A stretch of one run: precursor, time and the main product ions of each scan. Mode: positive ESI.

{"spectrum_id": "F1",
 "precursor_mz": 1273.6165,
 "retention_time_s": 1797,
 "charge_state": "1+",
 "mass_to_charge": [413.1401, 469.1932, 525.2754, 581.2761, 582.3062, 637.3749, 638.1888],
 "ab": [15, 28, 128, 478, 17, 999, 19]}

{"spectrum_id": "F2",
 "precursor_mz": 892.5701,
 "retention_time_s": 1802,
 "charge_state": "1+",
 "mass_to_charge": [105.1138, 123.1158, 136.1288, 234.1913, 239.0874, 256.2660, 393.0914, 451.3581, 463.4225, 469.1158, 525.1855, 526.1705, 581.2488, 637.3114, 759.6349],
 "ab": [14, 17, 21, 15, 16, 129, 63, 15, 18, 26, 154, 19, 999, 383, 17]}

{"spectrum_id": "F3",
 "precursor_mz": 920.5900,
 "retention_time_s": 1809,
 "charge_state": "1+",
 "mass_to_charge": [581.3294, 582.2914, 583.4071, 637.3170, 638.3683, 639.3356, 640.2493],
 "ab": [21, 36, 16, 307, 852, 999, 19]}

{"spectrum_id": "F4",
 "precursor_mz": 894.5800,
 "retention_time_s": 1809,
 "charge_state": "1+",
 "mass_to_charge": [281.3303, 583.4520, 637.4650, 638.3342, 639.4136, 640.3382, 813.6991, 852.4374],
 "ab": [14, 47, 323, 679, 999, 51, 12, 36]}

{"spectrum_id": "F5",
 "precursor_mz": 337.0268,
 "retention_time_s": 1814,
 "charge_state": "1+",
 "mass_to_charge": [83.1130, 99.0331, 115.0328, 135.1632, 141.0441, 150.9876, 156.0932, 157.1151, 159.0494, 163.0250, 167.1723, 168.1610, 174.9552, 180.9754, 181.8035, 183.0097, 183.9917, 184.9943, 187.1494, 193.0360, 195.0670, 203.0699, 211.0595, 221.0675, 227.0917, 231.2290, 239.0879, 242.9750, 255.0345, 257.1827, 266.8675, 279.2510, 280.1619, 295.2652, 307.1014, 319.3209],
 "ab": [878, 35, 31, 25, 676, 217, 26, 28, 338, 999, 61, 26, 362, 237, 22, 40, 18, 26, 66, 109, 26, 57, 74, 114, 358, 17, 532, 52, 315, 123, 53, 21, 29, 30, 325, 260]}

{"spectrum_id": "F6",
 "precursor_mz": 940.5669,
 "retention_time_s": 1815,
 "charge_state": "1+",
 "mass_to_charge": [527.4430, 659.3991, 799.2122, 799.8528, 885.2844],
 "ab": [28, 999, 281, 128, 88]}

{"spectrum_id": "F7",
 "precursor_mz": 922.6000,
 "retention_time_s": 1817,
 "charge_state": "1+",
 "mass_to_charge": [282.2912, 284.2548, 582.4226, 583.6124, 584.3922, 585.4507, 602.9193, 638.3267, 639.3370, 640.3488, 641.3341, 642.1624, 742.2859, 782.0144, 906.1869],
 "ab": [12, 18, 19, 16, 29, 15, 13, 196, 708, 999, 612, 42, 11, 17, 13]}

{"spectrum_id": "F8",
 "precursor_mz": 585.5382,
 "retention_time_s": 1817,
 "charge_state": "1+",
 "mass_to_charge": [219.2699, 220.1666, 304.2895, 444.2771, 445.0143, 472.2552, 527.1979, 528.2747, 529.1949, 530.1372, 577.3298],
 "ab": [11, 28, 10, 142, 14, 23, 24, 437, 999, 26, 12]}

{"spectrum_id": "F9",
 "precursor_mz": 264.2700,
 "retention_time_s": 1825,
 "mass_to_charge": [71.0814, 81.0997, 109.1296, 112.9565, 121.0741, 135.1657, 151.0660, 163.1353, 167.0879, 183.0215, 191.1937, 193.1255, 209.1109, 219.1648, 247.2291],
 "ab": [58, 139, 84, 25, 33, 174, 95, 143, 22, 66, 68, 50, 21, 58, 999]}

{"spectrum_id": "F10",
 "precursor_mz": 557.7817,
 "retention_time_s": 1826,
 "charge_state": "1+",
 "mass_to_charge": [175.2101, 192.0024, 201.1938, 261.2967, 264.2877, 281.2763, 282.2954, 312.3376, 390.2826, 417.2029, 448.2715, 484.5133, 501.1385, 505.4355, 521.1978, 522.5643, 523.6266, 538.6782, 539.5635, 540.6232],
 "ab": [64, 95, 281, 39, 74, 108, 64, 99, 56, 194, 43, 325, 479, 131, 51, 104, 224, 45, 211, 999]}

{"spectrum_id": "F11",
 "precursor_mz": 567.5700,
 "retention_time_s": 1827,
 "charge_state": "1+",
 "mass_to_charge": [143.0686, 175.1201, 239.1813, 243.2117, 266.2036, 286.3266, 299.2028, 313.1763, 314.0523, 336.2661, 340.2440, 381.3708, 405.2445, 426.2995, 447.0601, 464.1826, 479.3907, 493.1637, 495.6030, 510.1455, 511.1861, 512.0242, 513.1391, 520.5296, 525.4170, 529.4745, 549.4307, 550.5504, 560.2971],
 "ab": [83, 158, 209, 94, 29, 57, 44, 29, 23, 63, 126, 56, 37, 231, 51, 69, 74, 40, 44, 168, 999, 81, 41, 96, 99, 83, 413, 105, 67]}

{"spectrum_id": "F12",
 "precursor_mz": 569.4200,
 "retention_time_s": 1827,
 "mass_to_charge": [133.1523, 170.1939, 199.1086, 276.2910, 288.3468, 305.1127, 309.3811, 325.2038, 327.2461, 356.0818, 364.4352, 409.3524, 428.5200, 438.6983, 442.0185, 455.4701, 469.4001, 472.5441, 494.2716, 497.6688, 509.3937, 510.0015, 513.4236, 514.2176, 523.0892, 552.0504, 553.3271, 560.9885],
 "ab": [55, 24, 27, 52, 999, 45, 49, 49, 65, 35, 39, 31, 194, 54, 182, 66, 64, 45, 43, 86, 66, 25, 359, 21, 196, 324, 72, 131]}

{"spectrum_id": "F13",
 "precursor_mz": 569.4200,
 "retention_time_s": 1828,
 "mass_to_charge": [215.2693, 225.7896, 276.1565, 282.1711, 288.2867, 299.1929, 377.2704, 384.2974, 395.2846, 428.9001, 441.9558, 457.8621, 513.3030, 514.1568, 521.2211, 525.2081, 526.2432, 527.2354, 533.5200, 541.6033, 551.4318, 552.4946, 553.7817, 569.4116],
 "ab": [71, 166, 42, 147, 999, 122, 62, 173, 125, 842, 292, 113, 870, 54, 118, 74, 102, 117, 312, 163, 490, 42, 138, 200]}

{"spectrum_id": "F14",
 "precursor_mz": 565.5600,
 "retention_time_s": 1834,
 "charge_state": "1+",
 "mass_to_charge": [267.2990, 282.2737, 283.2697, 284.3022],
 "ab": [24, 512, 999, 422]}

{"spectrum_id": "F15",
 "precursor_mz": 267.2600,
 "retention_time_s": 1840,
 "mass_to_charge": [71.0753, 80.0342, 81.1010, 126.1228, 130.0918, 137.1766, 139.1561, 151.1588, 154.0970, 163.1653, 166.1639, 167.1104, 168.1758, 169.1001, 178.2205, 191.1113, 192.2128, 193.2373, 195.1310, 249.2741, 249.9781, 264.3058],
 "ab": [19, 20, 21, 40, 11, 69, 35, 130, 15, 40, 41, 28, 17, 14, 52, 17, 43, 62, 28, 999, 29, 24]}

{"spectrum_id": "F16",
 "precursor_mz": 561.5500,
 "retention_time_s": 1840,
 "mass_to_charge": [280.0057, 427.7163, 464.4557, 526.9002, 543.6464, 544.6315, 545.4988],
 "ab": [289, 503, 135, 320, 650, 999, 862]}

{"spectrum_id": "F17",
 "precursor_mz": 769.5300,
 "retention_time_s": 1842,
 "mass_to_charge": [282.3544, 375.1826, 376.3086, 431.2239, 432.2530, 487.2986, 488.3086, 489.3381, 619.7371, 627.8240, 628.6639, 629.5005, 637.4321, 638.4606],
 "ab": [14, 71, 47, 226, 196, 802, 999, 13, 15, 356, 811, 46, 35, 12]}

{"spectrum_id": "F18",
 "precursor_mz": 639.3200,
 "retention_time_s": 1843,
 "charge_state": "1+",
 "mass_to_charge": [337.0273, 338.0295, 339.0325, 393.0898, 394.0936, 395.0946, 470.1268, 471.1282, 525.1813, 526.1888, 527.1917, 581.2618, 582.2524, 583.2549, 639.3190],
 "ab": [20, 16, 16, 46, 76, 60, 15, 19, 15, 114, 248, 11, 205, 999, 204]}

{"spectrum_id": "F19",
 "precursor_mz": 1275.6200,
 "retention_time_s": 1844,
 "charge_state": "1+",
 "mass_to_charge": [469.1265, 525.2924, 526.2824, 527.2502, 581.3264, 582.3632, 583.3125, 637.3385, 638.3672, 639.3701, 640.2547],
 "ab": [13, 151, 116, 67, 202, 409, 230, 580, 999, 594, 10]}

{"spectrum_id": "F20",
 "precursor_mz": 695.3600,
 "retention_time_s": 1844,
 "mass_to_charge": [185.0800, 219.2328, 300.1890, 307.3082, 311.1840, 353.2693, 379.3375, 395.0675, 397.4374, 414.2373, 419.3140, 425.8138, 429.4339, 431.1027, 436.0289, 447.2578, 453.4353, 536.0698, 538.2607, 554.6075, 565.1946, 572.5209, 599.9893, 602.1704, 609.9635, 621.2705, 623.5209, 625.4318, 631.4475, 634.9931, 639.2902, 653.7228, 659.6597, 663.2565, 677.7072, 678.9978],
 "ab": [73, 80, 180, 59, 84, 75, 49, 66, 88, 67, 109, 66, 193, 88, 98, 47, 58, 145, 63, 816, 103, 168, 185, 262, 284, 116, 62, 125, 178, 89, 999, 148, 100, 47, 566, 214]}

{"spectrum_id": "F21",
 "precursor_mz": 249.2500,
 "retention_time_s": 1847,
 "mass_to_charge": [81.0175, 83.1038, 95.1249, 109.0776, 110.0417, 122.9268, 135.1210, 136.1017, 139.0699, 150.1065, 151.1130, 152.1821, 153.0614, 164.2088, 165.1676, 167.2000, 178.2042, 179.1637, 181.0965, 191.2220, 192.1553, 193.1362, 207.2442, 220.2719],
 "ab": [69, 37, 110, 189, 38, 72, 497, 458, 93, 871, 615, 64, 43, 999, 416, 168, 396, 371, 46, 171, 345, 315, 108, 102]}

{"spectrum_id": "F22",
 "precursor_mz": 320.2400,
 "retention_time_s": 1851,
 "mass_to_charge": [129.0271, 135.8724, 185.0621, 255.1649, 263.0514, 264.0527, 316.2542],
 "ab": [153, 140, 137, 129, 288, 999, 178]}

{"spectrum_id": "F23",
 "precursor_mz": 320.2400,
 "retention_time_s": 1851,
 "mass_to_charge": [107.0932, 123.1559, 139.0552, 154.0250, 157.0801, 179.2275, 182.1043, 187.1256, 192.0765, 194.1897, 215.2044, 223.1139, 227.1373, 236.1781, 238.2851, 247.1944, 262.1201, 263.1500, 264.0986, 267.2897, 282.1381, 285.3155, 286.2625, 302.1450, 303.2579],
 "ab": [44, 54, 32, 49, 25, 68, 34, 18, 46, 74, 67, 162, 20, 66, 59, 105, 17, 222, 999, 28, 113, 29, 43, 272, 226]}

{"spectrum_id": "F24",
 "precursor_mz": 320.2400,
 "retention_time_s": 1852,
 "mass_to_charge": [83.0620, 91.0992, 139.1053, 193.1552, 205.2594, 216.1668, 223.2379, 234.2425, 237.2663, 244.1114, 254.9629, 256.1203, 263.1339, 264.2033, 278.3285, 284.2004, 285.3144, 291.3498, 302.2902, 303.2296, 312.3446, 315.2464],
 "ab": [35, 82, 105, 48, 85, 35, 142, 66, 38, 27, 68, 28, 272, 999, 23, 40, 103, 28, 309, 171, 32, 37]}

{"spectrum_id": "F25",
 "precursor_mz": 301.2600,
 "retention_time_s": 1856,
 "mass_to_charge": [161.1200, 170.1254, 179.1308, 301.2558],
 "ab": [71, 66, 10, 999]}

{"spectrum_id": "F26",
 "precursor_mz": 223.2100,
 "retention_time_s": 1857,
 "mass_to_charge": [83.0734, 95.0895, 109.1076, 121.0981, 125.1546, 139.1483, 141.1045, 149.1318, 151.1879, 163.1119, 165.1938, 167.1743, 181.2328, 205.1864, 206.0045, 207.0153],
 "ab": [41, 66, 107, 61, 40, 35, 24, 108, 23, 24, 19, 17, 11, 999, 23, 11]}

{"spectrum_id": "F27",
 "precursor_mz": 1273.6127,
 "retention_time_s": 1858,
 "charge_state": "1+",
 "mass_to_charge": [469.2125, 525.2426, 581.2821, 582.0984, 637.3519, 638.2419, 1256.1237, 1256.9814],
 "ab": [36, 124, 420, 11, 999, 11, 17, 28]}

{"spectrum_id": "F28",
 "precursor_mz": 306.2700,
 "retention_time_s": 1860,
 "mass_to_charge": [155.1983, 163.1075, 165.8562, 211.1432, 233.0247, 306.2675],
 "ab": [123, 130, 127, 125, 118, 999]}

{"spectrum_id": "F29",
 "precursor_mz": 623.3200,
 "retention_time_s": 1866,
 "mass_to_charge": [223.1148, 239.1692, 241.2539, 242.2694, 243.2533, 244.9955, 271.2662, 272.3261, 273.2482, 279.2362, 280.1879, 295.2544, 296.0732, 321.0473, 335.2772, 336.2493, 337.2682, 351.3026, 352.1913, 377.1373, 378.1336, 417.2077, 433.1977, 434.2146, 435.2132, 453.1942, 454.1700, 455.2133, 509.3525, 510.2723, 511.2728, 565.5707, 566.3660, 567.3454, 605.6644, 615.0094],
 "ab": [47, 43, 37, 41, 36, 36, 58, 60, 52, 49, 47, 67, 34, 56, 43, 91, 70, 49, 82, 117, 124, 98, 646, 999, 304, 43, 89, 37, 70, 262, 302, 52, 378, 910, 35, 68]}

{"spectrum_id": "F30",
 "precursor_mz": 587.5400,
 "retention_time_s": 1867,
 "mass_to_charge": [281.2629, 284.1512, 294.2876, 295.8795, 307.1246, 311.3841, 312.2547, 319.2417, 335.3216, 370.3164, 375.2494, 432.3273, 446.4475, 447.2408, 448.1347, 457.7072, 467.1808, 480.0646, 497.3926, 513.8417, 525.7051, 530.3037, 531.3437, 532.1579, 533.6416, 541.7334, 543.2139, 544.4427, 552.6355, 553.6002, 555.5630, 559.6505, 569.5338, 570.3400, 570.9892, 578.8076],
 "ab": [109, 46, 97, 94, 64, 103, 152, 46, 40, 207, 140, 67, 999, 200, 85, 40, 39, 85, 74, 39, 114, 71, 309, 50, 48, 71, 77, 38, 82, 41, 46, 76, 883, 192, 193, 64]}

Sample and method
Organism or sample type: Mus musculus
Instrument: LTQ Orbitrap Velos
Preparation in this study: Lipid extraction from about 2x10^5 dendritic cells; LC-MS in positive ion mode on an LTQ Orbitrap Velos.
Time: 4 h
Material: dendritic cells
Method: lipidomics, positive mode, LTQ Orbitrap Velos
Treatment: mock inoculum
Study: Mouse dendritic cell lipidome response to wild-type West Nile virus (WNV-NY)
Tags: omics, proteomics, West Nile virus
